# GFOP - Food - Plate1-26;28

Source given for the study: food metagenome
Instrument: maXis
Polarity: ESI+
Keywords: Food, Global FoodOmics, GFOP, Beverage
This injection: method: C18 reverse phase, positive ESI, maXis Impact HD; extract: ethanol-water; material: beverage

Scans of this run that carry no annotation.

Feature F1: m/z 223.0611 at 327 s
131.003 36
169.035 27
191.002 39
194.991 17
207.033 46
209.011 100

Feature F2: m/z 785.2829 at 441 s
169.049 5
184.074 27
191.031 6
197.080 3
219.060 3
239.087 2
251.052 4
399.128 10
409.146 8
427.158 9
725.265 3
726.267 3
785.283 100

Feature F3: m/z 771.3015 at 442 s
184.073 89
185.074 5
367.135 4
395.172 4
427.159 32
428.161 6
455.192 16
771.304 100

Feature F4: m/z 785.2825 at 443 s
109.029 2
169.050 4
184.071 19
185.075 2
191.032 2
197.080 3
219.061 3
239.096 3
381.118 2
399.124 7
409.150 2
725.263 4
726.270 3
785.284 100

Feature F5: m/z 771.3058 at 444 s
184.073 97
185.077 4
197.080 5
399.127 12
427.158 16
437.182 4
455.190 9
771.304 100

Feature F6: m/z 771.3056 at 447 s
184.072 94
185.076 5
339.103 7
367.135 5
399.130 4
427.157 32
428.160 7
455.190 29
456.199 6
771.306 100

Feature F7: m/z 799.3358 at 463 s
184.073 100
185.077 5
427.153 4
799.334 51

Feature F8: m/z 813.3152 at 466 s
109.028 5
169.049 4
184.072 10
197.081 7
219.063 3
239.090 3
279.081 3
381.117 3
409.146 4
427.156 14
633.586 3
753.292 3
754.300 2
813.316 100

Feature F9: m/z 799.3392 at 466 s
184.073 75
185.075 8
367.138 7
427.157 8
455.191 5
612.563 6
799.335 100

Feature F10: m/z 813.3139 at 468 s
169.048 5
184.072 5
191.031 4
197.081 2
239.090 3
267.118 3
367.136 3
409.149 4
427.156 14
428.152 2
455.183 3
627.533 2
753.291 2
813.318 100

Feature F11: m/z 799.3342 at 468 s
184.073 53
185.074 4
367.134 3
427.155 5
455.192 4
799.336 100

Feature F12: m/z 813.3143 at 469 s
169.050 3
184.074 4
191.031 2
197.080 5
219.064 4
239.091 3
399.129 2
409.145 5
427.159 9
428.158 3
455.193 3
725.263 2
753.291 3
813.315 100

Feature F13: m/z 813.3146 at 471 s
109.029 2
169.051 2
184.073 3
197.081 4
219.062 5
239.091 2
279.083 3
399.126 4
409.146 4
427.158 6
437.180 3
455.189 4
753.299 3
813.315 100

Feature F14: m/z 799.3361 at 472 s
184.073 33
185.077 2
219.061 2
279.083 3
307.115 2
367.135 3
395.168 4
427.161 12
437.173 4
455.189 38
456.190 8
457.201 2
711.296 2
799.338 100

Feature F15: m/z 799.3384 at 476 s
184.073 49
185.078 3
197.081 3
279.085 3
367.137 12
427.156 15
437.180 4
455.188 70
456.193 15
457.195 4
799.337 100

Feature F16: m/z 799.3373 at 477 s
184.073 30
185.074 3
197.080 2
219.061 3
367.136 10
395.172 3
427.157 22
428.159 5
455.189 36
456.193 7
483.222 25
484.224 6
711.280 2
799.334 100

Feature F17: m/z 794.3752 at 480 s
169.048 18
184.074 100
197.080 59
198.083 14
239.088 22
345.153 17
367.140 54
395.172 14
427.160 33
455.187 77
612.572 23
613.566 15
736.561 20
737.561 11

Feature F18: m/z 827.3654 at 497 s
184.072 3
197.080 3
203.052 2
219.061 3
307.113 2
395.169 3
413.180 2
437.174 2
455.190 9
456.188 3
465.208 2
483.215 1
739.317 2
827.369 100

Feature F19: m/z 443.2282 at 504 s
109.028 12
127.039 13
197.080 100
198.085 14

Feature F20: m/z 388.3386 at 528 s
86.097 11
125.000 16
169.046 8
184.073 100
185.072 6
197.082 21
198.087 6
236.237 28
237.240 5

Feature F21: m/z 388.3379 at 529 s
86.097 5
109.028 11
125.001 15
127.037 11
169.048 7
184.072 100
185.083 4
197.079 36
198.085 4
236.237 15
237.240 7
250.252 6

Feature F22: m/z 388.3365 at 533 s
124.998 12
184.072 100
236.235 11
237.238 5
250.254 4

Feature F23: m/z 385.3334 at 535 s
95.087 5
125.000 15
184.072 100
203.050 9
236.236 24
264.268 15
265.270 5

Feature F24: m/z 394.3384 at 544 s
125.000 15
184.073 100
185.077 9
250.252 7
264.267 56
265.272 21

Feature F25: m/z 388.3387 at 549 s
124.999 7
184.073 100
185.075 11
236.238 11
264.267 5

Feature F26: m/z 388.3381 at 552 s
86.098 4
125.000 11
184.073 100
185.076 7
236.237 10
264.270 4

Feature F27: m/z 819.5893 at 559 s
184.073 44
185.076 7
265.250 5
352.284 7
631.566 4
633.581 100
634.585 38
635.590 10

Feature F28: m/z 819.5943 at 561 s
184.073 43
185.075 8
265.251 7
339.288 4
352.286 5
369.338 6
631.564 4
633.582 100
634.584 36
635.588 12

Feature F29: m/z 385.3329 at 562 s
124.997 11
184.073 100
185.073 6
236.238 15
237.238 5
264.270 15
265.276 5

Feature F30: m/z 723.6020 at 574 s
723.602 100

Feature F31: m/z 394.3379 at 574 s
86.097 5
124.999 7
184.073 100
185.075 4
236.236 5
250.253 7
264.269 56
265.272 12

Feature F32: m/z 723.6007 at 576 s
723.601 100

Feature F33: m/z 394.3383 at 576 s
86.097 6
125.000 10
184.073 100
236.238 5
250.255 5
264.269 62
265.272 12

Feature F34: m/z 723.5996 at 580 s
721.585 100
723.599 37

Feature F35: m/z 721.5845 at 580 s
577.517 4
721.585 100

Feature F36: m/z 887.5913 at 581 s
184.071 9
265.989 12
266.996 23
268.001 7
282.004 7
283.999 100
285.001 27
310.017 8
586.594 11
587.595 10
604.605 19
605.608 12
631.354 7
851.578 7

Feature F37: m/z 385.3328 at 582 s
82.067 5
86.095 4
124.998 20
184.073 100
185.076 10
186.075 4
236.237 17
250.248 6
264.266 28
265.270 6

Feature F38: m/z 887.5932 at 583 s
184.074 10
265.990 6
266.994 20
282.002 10
283.998 100
285.000 18
310.012 7
586.592 17
587.593 8
604.603 16
605.609 12
613.346 8
851.572 9
869.589 7

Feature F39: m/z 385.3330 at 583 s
124.999 17
184.072 100
236.238 14
250.256 10
264.267 36
265.272 5

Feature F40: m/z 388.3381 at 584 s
82.066 5
86.098 7
124.998 15
149.023 20
184.073 100
185.076 7
236.236 13
250.253 6
264.269 14
265.271 7

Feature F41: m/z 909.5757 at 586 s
206.054 5
283.998 8
303.983 6
305.980 100
306.980 18
307.979 7
909.575 37

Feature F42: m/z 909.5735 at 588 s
206.054 5
284.000 5
303.982 6
305.980 100
306.980 18
307.978 4
909.575 38

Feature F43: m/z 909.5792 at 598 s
284.000 6
303.985 5
305.980 100
306.982 19
307.985 4
909.572 31

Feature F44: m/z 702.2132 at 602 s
167.056 17
223.064 48
224.067 14
225.041 20
285.008 31
299.061 81
355.070 100
356.070 34
357.069 19
359.030 46
360.029 14
371.100 22
429.088 15
603.534 14

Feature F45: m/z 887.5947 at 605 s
184.074 8
265.987 9
266.994 19
267.997 6
283.020 11
283.997 100
285.000 18
285.999 5
310.011 7
586.593 11
587.598 6
604.605 26
605.602 9
851.572 7

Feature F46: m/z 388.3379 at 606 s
86.096 6
125.000 20
184.073 100
236.238 15
237.239 8
251.249 5
264.271 17
265.270 6

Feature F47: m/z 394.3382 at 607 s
125.000 10
184.073 100
185.078 6
236.235 16
250.253 8
264.268 41
265.273 8

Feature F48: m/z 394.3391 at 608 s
86.097 7
124.999 18
184.073 100
236.237 16
250.252 9
264.268 47
265.272 9

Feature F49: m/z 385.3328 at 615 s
86.096 6
98.983 6
124.999 17
184.073 100
236.236 19
237.236 5
250.248 5
264.268 23
265.275 6
324.331 7

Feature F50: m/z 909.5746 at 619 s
146.981 4
206.054 5
283.999 4
305.980 100
306.983 20
909.575 34

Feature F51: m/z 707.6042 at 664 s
203.052 1
705.592 2
707.606 100

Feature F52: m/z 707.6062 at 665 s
705.593 8
707.606 100

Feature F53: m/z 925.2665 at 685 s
223.064 24
225.041 13
285.011 20
299.063 31
355.070 100
356.071 36
357.069 18
359.029 38
360.026 12
371.102 49
372.104 15
429.088 32
430.091 13
445.118 20

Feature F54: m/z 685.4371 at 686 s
685.435 100

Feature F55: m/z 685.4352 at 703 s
685.434 100
685.600 3

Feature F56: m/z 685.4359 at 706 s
685.436 100

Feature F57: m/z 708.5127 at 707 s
439.202 12
495.266 62
496.267 22
551.328 95
552.333 33
553.338 5
607.389 100
608.398 46
609.391 10
663.454 88
664.457 35
665.463 12
687.468 5
708.502 4

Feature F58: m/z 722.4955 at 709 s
495.265 9
551.327 10
607.391 10
663.454 7
685.436 100
686.438 29

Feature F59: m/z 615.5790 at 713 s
613.557 4
615.580 100

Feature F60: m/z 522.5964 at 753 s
381.326 5
522.597 100

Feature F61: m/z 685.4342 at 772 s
683.953 3
685.437 100

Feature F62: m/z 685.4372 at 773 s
683.358 3
685.436 100
